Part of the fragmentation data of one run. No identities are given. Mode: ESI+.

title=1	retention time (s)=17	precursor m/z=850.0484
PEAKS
175.9898: 5 / 431.9431: 8 / 580.3706: 4 / 598.6931: 4 / 675.9899: 13 / 808.0003: 100 / 809.0060: 13 / 850.0516: 15
//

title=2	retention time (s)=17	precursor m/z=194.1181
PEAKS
84.9620: 8 / 86.0611: 6 / 90.0656: 5 / 100.9915: 4 / 108.9615: 5 / 111.0241: 4 / 118.9388: 4 / 129.9299: 5 / 130.9714: 7 / 135.0437: 40 /
154.9491: 5 / 156.9648: 5 / 164.9870: 11 / 170.9645: 4 / 172.9954: 6 / 177.0086: 4 / 183.0122: 5 / 194.1197: 100
//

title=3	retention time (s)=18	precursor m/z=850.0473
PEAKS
225.9269: 4 / 228.9182: 5 / 236.9597: 7 / 245.9365: 7 / 277.0051: 4 / 299.9250: 4 / 563.9634: 6 / 675.9860: 7 / 808.0017: 100 / 808.9991: 19 /
850.0453: 13
//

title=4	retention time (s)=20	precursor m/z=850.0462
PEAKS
227.9253: 5 / 247.0055: 4 / 319.9308: 4 / 320.9308: 6 / 359.9488: 6 / 675.9832: 13 / 808.0029: 100 / 809.0074: 28 / 850.0485: 15
//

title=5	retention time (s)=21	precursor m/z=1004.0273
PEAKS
83.0192: 12 / 84.0807: 12 / 86.0986: 7 / 88.0790: 7 / 396.0064: 11 / 397.0475: 8 / 442.9818: 8 / 446.8993: 7 / 626.8197: 8 / 678.9698: 7 /
684.4156: 14 / 725.6078: 7 / 847.9339: 8 / 943.9858: 100 / 944.1787: 9 / 944.9897: 52 / 948.0167: 8 / 949.4363: 7
//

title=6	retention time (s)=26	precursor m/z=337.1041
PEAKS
126.0177: 13 / 141.8917: 24 / 145.9316: 16 / 148.9019: 10 / 163.1052: 13 / 167.0268: 8 / 201.0624: 18 / 242.9902: 20 / 278.8391: 13 / 283.0926: 11 /
292.8830: 23 / 296.0075: 24 / 298.1040: 11 / 311.0611: 18 / 321.1196: 9 / 326.3460: 16 / 331.2191: 11 / 337.1024: 100
//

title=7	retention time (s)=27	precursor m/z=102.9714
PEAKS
79.0138: 14 / 84.9615: 100 / 88.0244: 19 / 90.0214: 10 / 96.9218: 10 / 97.0231: 10 / 102.9708: 16
//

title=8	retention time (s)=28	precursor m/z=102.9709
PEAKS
79.0194: 14 / 81.0134: 5 / 84.9611: 100 / 88.0248: 35 / 97.0311: 17 / 99.0050: 4
//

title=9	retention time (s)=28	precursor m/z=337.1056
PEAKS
162.9194: 12 / 180.1214: 14 / 191.0160: 11 / 203.0669: 9 / 224.9335: 9 / 240.9972: 7 / 246.9022: 9 / 250.8825: 15 / 254.0806: 9 / 277.1446: 10 /
279.1293: 13 / 279.1563: 15 / 281.1139: 12 / 285.1006: 11 / 308.0752: 9 / 317.2458: 11 / 334.1615: 13 / 337.1074: 100
//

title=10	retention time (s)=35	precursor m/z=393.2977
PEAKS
150.0262: 17 / 186.9166: 15 / 229.0265: 27 / 257.1382: 18 / 259.0215: 24 / 260.8792: 18 / 261.0424: 25 / 263.8601: 17 / 311.8440: 20 / 329.1803: 25 /
330.8448: 15 / 347.1858: 21 / 347.2062: 22 / 348.9114: 22 / 352.9720: 15 / 359.9606: 18 / 365.1937: 29 / 393.3033: 100
//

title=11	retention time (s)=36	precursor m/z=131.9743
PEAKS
84.9610: 100 / 86.0952: 6 / 86.9571: 8 / 95.0848: 9 / 101.0356: 5 / 102.9685: 12 / 103.9985: 10 / 115.0068: 9
//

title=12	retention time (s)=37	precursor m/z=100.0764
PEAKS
89.0191: 7 / 100.0773: 100
//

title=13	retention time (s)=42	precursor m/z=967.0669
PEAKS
236.9587: 17 / 268.9221: 17 / 299.9338: 17 / 443.6640: 19 / 450.9328: 16 / 500.8648: 23 / 513.4610: 15 / 519.6249: 16 / 576.8201: 20 / 621.9561: 15 /
655.9740: 16 / 679.7133: 18 / 716.1747: 14 / 737.2787: 14 / 748.2318: 22 / 795.8336: 16 / 922.0142: 100 / 923.0078: 24
//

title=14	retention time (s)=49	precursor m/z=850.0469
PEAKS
83.0213: 4 / 175.9893: 4 / 177.9817: 4 / 212.9169: 5 / 227.9273: 5 / 234.9693: 6 / 236.9513: 4 / 245.9404: 7 / 250.9155: 5 / 299.9225: 6 /
317.9361: 5 / 319.9326: 5 / 368.9777: 5 / 543.9491: 5 / 808.0006: 100 / 808.9885: 19 / 809.0421: 6 / 850.0489: 13
//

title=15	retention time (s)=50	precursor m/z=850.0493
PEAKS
228.9079: 8 / 249.9863: 4 / 294.8394: 5 / 299.9284: 7 / 301.1122: 5 / 314.9450: 5 / 340.9198: 5 / 358.9393: 5 / 403.9608: 5 / 411.9421: 8 /
431.9449: 5 / 436.9512: 5 / 455.9324: 4 / 563.9685: 6 / 675.9949: 7 / 808.0018: 100 / 809.0045: 29 / 850.0471: 21
//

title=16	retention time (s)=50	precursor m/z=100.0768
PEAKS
80.9951: 11 / 89.0255: 14 / 100.0772: 100
//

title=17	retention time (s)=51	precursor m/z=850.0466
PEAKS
245.9338: 11 / 259.0023: 4 / 271.9342: 4 / 299.9294: 5 / 319.9387: 5 / 495.4149: 4 / 655.9795: 9 / 675.9822: 13 / 695.9896: 6 / 807.9993: 100 /
809.0085: 19 / 810.0050: 4 / 850.0545: 13
//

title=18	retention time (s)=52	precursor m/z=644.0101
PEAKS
215.9888: 8 / 298.7306: 9 / 316.1614: 11 / 369.7442: 7 / 427.1407: 9 / 431.7776: 6 / 478.7865: 8 / 484.0919: 8 / 486.7362: 10 / 506.9792: 12 /
522.8730: 9 / 534.9942: 6 / 537.1361: 7 / 545.9310: 8 / 591.0988: 7 / 604.8183: 10 / 608.5010: 9 / 644.0094: 100
//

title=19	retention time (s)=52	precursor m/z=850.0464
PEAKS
232.9169: 5 / 245.9338: 14 / 246.9201: 8 / 258.9614: 5 / 295.9405: 5 / 299.9377: 9 / 346.8800: 4 / 383.8893: 5 / 391.9334: 6 / 426.4800: 5 /
543.9615: 6 / 654.9174: 4 / 675.9761: 10 / 807.9996: 100 / 809.0043: 26 / 850.0516: 14
//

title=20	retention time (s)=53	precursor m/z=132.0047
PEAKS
78.9944: 5 / 84.9605: 100 / 86.0938: 11 / 93.0688: 6 / 102.9732: 23 / 103.9618: 7 / 114.9880: 7 / 117.9933: 11 / 132.0015: 12
//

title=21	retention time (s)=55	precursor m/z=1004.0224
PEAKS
83.0250: 6 / 84.9615: 5 / 86.0994: 7 / 88.0521: 9 / 115.0381: 8 / 176.9634: 5 / 374.9333: 5 / 391.9309: 7 / 727.5817: 7 / 747.9626: 5 /
794.7043: 6 / 899.9617: 5 / 921.9910: 4 / 940.9208: 4 / 943.9890: 100 / 944.7357: 4 / 944.9911: 20 / 945.9966: 7
//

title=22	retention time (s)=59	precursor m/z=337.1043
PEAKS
107.0867: 100 / 145.0436: 38 / 147.0027: 72 / 191.1830: 82 / 205.0188: 36 / 211.0719: 70 / 216.9799: 26 / 244.9504: 56 / 267.0025: 98 / 277.0969: 60 /
279.0281: 60 / 283.0911: 66 / 305.0306: 66 / 309.1382: 78 / 311.1144: 70 / 335.0900: 54
//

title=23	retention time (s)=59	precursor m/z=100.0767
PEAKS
80.9966: 4 / 82.0662: 4 / 85.0231: 10 / 97.0295: 5 / 100.0774: 100
//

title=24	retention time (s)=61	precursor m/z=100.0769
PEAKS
82.0629: 5 / 88.0231: 6 / 100.0770: 100
//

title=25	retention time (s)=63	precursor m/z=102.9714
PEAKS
79.0196: 7 / 84.9613: 100 / 88.0264: 7 / 102.9712: 8
//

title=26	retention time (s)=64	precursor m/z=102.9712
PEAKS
80.0224: 9 / 84.9606: 100 / 85.9618: 5 / 88.0218: 10 / 97.0125: 7 / 97.0315: 8 / 98.0251: 10 / 99.0244: 11
//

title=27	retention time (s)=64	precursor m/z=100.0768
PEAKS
83.0842: 11 / 98.0320: 11 / 100.0769: 100
//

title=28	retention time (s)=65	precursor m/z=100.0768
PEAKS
80.9954: 9 / 88.0241: 14 / 90.9449: 12 / 97.0329: 14 / 100.0765: 100
//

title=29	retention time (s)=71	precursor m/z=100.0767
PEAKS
90.9475: 12 / 97.0305: 54 / 100.0765: 100
//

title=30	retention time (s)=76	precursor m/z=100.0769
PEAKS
88.0242: 10 / 97.0292: 11 / 100.0781: 100
//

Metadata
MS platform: maXis 4G
Sample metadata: run type: blank
Data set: Nobel twin study blood plasma
Keywords: blood, serum, twins, NAFLD, Cirrhosis
Accession: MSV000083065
